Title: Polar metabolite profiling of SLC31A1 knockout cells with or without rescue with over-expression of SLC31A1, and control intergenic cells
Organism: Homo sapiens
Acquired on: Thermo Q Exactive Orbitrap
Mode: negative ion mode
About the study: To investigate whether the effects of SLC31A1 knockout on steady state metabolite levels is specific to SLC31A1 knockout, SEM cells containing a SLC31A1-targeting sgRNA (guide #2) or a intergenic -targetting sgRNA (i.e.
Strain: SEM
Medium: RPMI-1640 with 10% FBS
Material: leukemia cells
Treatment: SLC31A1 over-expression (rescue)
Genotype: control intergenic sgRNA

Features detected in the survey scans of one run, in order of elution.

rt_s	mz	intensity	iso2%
242	168.045	1.4e6	-
243	606.053	4.8e6	-
243	87.996	3.4e6	-
243	416.947	3.1e6	-
243	395.994	2.4e6	-
243	275.013	1.3e6	-
243	340.953	1.1e6	-
245	395.989	6.3e5	-
245	394.923	5.1e6	-
245	154.996	4.4e6	-
245	395.170	2.9e6	-
245	201.021	2.8e6	-
245	258.028	2.5e6	-
245	123.009	2.2e6	-
245	278.983	1.8e6	-
245	88.106	1.5e6	-
247	257.873	4.2e6	-
247	184.022	2.0e6	-
248	258.093	4.8e6	-
250	233.976	2.2e6	-
250	395.022	1.7e6	-
251	450.006	2.6e6	-
251	492.932	4.9e6	-
251	197.977	4.5e6	-
251	258.004	4.1e6	-
251	641.943	3.5e6	-
251	80.965	2.9e6	-
251	156.001	2.8e6	-
251	109.041	2.4e6	-
253	262.983	3.5e6	-
253	82.996	2.6e6	-
253	257.936	2.6e6	-
253	395.053	1.8e6	-
254	307.000	1.7e6	-
255	625.949	2.8e6	-
255	243.990	1.4e6	-
256	201.001	3.6e6	-
256	174.002	3.5e6	-
256	205.974	2.7e6	-
256	394.750	2.4e6	-
256	200.013	2.2e6	-
256	278.983	1.7e6	-
257	278.998	5.3e5	-
258	258.090	5.0e6	-
258	214.987	3.6e6	-
258	123.986	3.6e6	-
258	259.970	2.8e6	-
258	212.017	2.4e6	-
258	259.963	2.1e6	-
258	173.006	1.9e6	-
258	243.985	1.8e6	-
258	394.915	1.7e6	-
259	175.009	4.3e6	-
259	164.989	4.1e6	-
259	87.995	3.5e6	-
259	153.988	3.1e6	-
259	156.001	2.8e6	-
260	475.002	4.7e6	-
260	489.018	2.6e6	-
262	395.172	3.4e6	-
262	94.996	2.2e6	-
262	345.001	2.1e6	-
264	245.971	5.0e6	-
264	88.106	2.4e6	-
265	243.990	7.2e5	-
266	258.003	4.7e6	-
266	177.979	4.5e6	-
266	138.002	4.3e6	-
266	229.016	3.9e6	-
266	134.007	3.3e6	-
266	394.908	2.7e6	-
266	243.984	2.6e6	-
267	258.094	4.8e6	-
267	124.987	4.6e6	-
267	394.915	2.2e6	-
268	256.974	3.5e6	-
268	286.971	5.9e5	-
269	198.002	3.7e6	-
269	257.938	2.4e6	-
269	395.053	2.0e6	-
270	321.985	5.1e6	-
270	230.994	2.8e6	-
270	139.023	2.5e6	-
272	197.480	4.8e6	-
272	87.996	4.7e6	-
272	394.755	3.9e6	-
272	795.936	3.8e6	-
272	395.994	2.8e6	-
272	88.107	2.7e6	-
272	234.969	2.6e6	-
272	202.986	2.6e6	-
272	395.179	2.5e6	-
272	261.989	2.4e6	-
272	394.908	2.2e6	-
272	307.008	1.7e6	-
273	257.951	2.5e6	-
274	257.933	3.7e6	-
274	201.001	3.5e6	-
274	257.943	2.5e6	-
275	259.969	3.0e6	-
275	258.007	2.3e6	-
275	243.985	2.2e6	-
275	394.749	1.9e6	-
275	489.018	1.6e6	-
277	257.870	4.9e6	-
277	626.951	3.5e6	-
277	205.974	3.1e6	-
277	222.982	2.6e6	-
277	433.977	1.9e6	-
278	106.041	4.1e6	-
278	258.027	3.1e6	-
278	178.987	2.0e6	-
278	395.053	1.9e6	-
280	262.983	5.2e6	-
280	257.873	3.7e6	-
280	83.025	2.8e6	-
280	111.994	2.3e6	-
280	345.001	1.8e6	-
281	124.987	4.1e6	-
281	795.936	2.9e6	-
283	812.918	4.7e6	-
283	153.988	3.8e6	-
283	226.009	3.4e6	-
283	278.983	2.1e6	-
283	78.905	1.9e6	-
285	156.996	2.9e6	-
285	257.939	2.6e6	-
285	233.976	2.5e6	-
285	243.985	2.5e6	-
286	138.991	2.9e6	-
286	184.022	2.6e6	-
286	168.045	2.3e6	-
287	261.638	2.0e6	-
288	214.987	3.7e6	-
288	164.071	2.3e6	-
288	286.971	2.2e6	-
288	94.996	2.2e6	-
289	394.753	3.6e6	-
289	257.935	2.9e6	-
289	262.982	2.4e6	-
289	91.741	2.1e6	-
289	257.947	1.8e6	-
291	87.996	5.2e6	-
291	197.977	3.6e6	-
291	310.977	1.8e6	-
291	259.963	1.7e6	-
292	230.994	2.6e6	-
293	168.984	3.9e6	-
293	261.948	2.8e6	-
293	394.877	2.3e6	-
293	395.045	2.2e6	-
293	395.030	2.1e6	-
293	607.055	1.9e6	-
294	257.872	4.3e6	-
295	395.168	2.2e6	-
296	258.093	4.8e6	-
296	134.007	4.5e6	-
296	174.002	4.3e6	-
296	197.982	4.0e6	-
296	175.009	4.0e6	-
296	259.970	3.9e6	-
296	212.017	2.7e6	-
296	234.969	2.6e6	-
296	307.009	2.3e6	-
296	258.082	2.0e6	-
297	214.987	4.1e6	-
297	154.003	3.8e6	-
297	111.994	3.2e6	-
297	305.978	2.3e6	-
297	345.001	1.7e6	-
299	245.971	5.2e6	-
299	335.016	4.2e6	-
299	475.002	4.1e6	-
299	232.993	3.6e6	-
299	261.989	2.7e6	-
299	257.951	2.2e6	-
299	274.000	1.5e6	-
300	261.630	1.7e6	-
300	225.996	3.8e6	-
300	241.974	3.1e6	-
300	258.028	2.9e6	-
300	395.053	2.8e6	-
300	257.939	2.2e6	-
300	275.013	1.9e6	-
302	201.021	4.2e6	-
302	228.996	2.2e6	-
302	302.013	2.0e6	-
304	139.985	5.3e6	-
304	232.985	5.1e6	-
304	348.011	3.6e6	-
304	395.168	2.9e6	-
305	395.015	1.9e6	-
305	257.959	4.6e6	-
305	197.977	3.3e6	-
306	309.992	7.0e5	-
308	395.007	4.7e6	-
308	812.919	5.0e6	-
308	395.994	3.9e6	-
308	202.986	3.0e6	-
308	198.002	2.5e6	-
